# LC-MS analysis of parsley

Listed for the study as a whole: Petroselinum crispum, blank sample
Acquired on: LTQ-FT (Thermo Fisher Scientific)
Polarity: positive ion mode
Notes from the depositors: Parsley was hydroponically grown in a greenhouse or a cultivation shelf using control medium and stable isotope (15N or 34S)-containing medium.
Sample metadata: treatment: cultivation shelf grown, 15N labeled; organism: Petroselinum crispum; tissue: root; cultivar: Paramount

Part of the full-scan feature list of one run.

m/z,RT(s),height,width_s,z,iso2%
801.3100,3713,1.9e4,15,-,-
575.3110,3713,1.3e4,17,-,-
569.3909,3716,7.8e4,10,1,-
569.0966,3716,7.2e4,15,1,-
142.4400,3716,6.8e4,13,-,-
561.1912,3716,6.7e4,13,1,-
142.4390,3716,6.1e4,13,-,-
577.5269,3716,5.5e4,15,1,-
105.2764,3716,4.6e4,13,-,-
285.3788,3716,4.3e4,8,2,-
561.2228,3716,4.3e4,17,-,-
114.0524,3716,4.2e4,15,-,-
105.3108,3716,4.2e4,11,-,-
577.4974,3716,4.2e4,13,-,-
113.7318,3716,4.1e4,15,-,-
227.6640,3716,4.1e4,11,-,-
142.3783,3716,4.1e4,15,-,-
574.2888,3716,4.0e4,15,-,-
551.2411,3716,4.0e4,15,1,-
285.3749,3716,3.7e4,15,-,-
142.5024,3716,3.7e4,15,-,-
189.6389,3716,3.5e4,11,-,-
189.9730,3716,3.4e4,15,-,-
142.5017,3716,3.3e4,15,-,-
142.4408,3716,3.1e4,15,-,-
571.6561,3716,3.1e4,18,-,-
577.5056,3716,3.0e4,21,-,-
142.1897,3716,3.0e4,15,-,-
142.1887,3716,3.0e4,13,-,-
1129.5713,3716,2.9e4,11,-,-
578.4169,3716,2.7e4,17,-,-
581.5009,3716,2.7e4,17,-,-
566.8520,3716,2.6e4,18,-,-
162.8282,3716,2.6e4,11,-,-
562.9509,3716,2.6e4,18,-,-
843.0917,3716,2.5e4,17,-,-
561.2386,3716,2.5e4,21,-,-
649.9103,3716,2.4e4,18,-,-
577.3465,3716,2.4e4,17,-,-
126.5893,3716,2.4e4,11,-,-
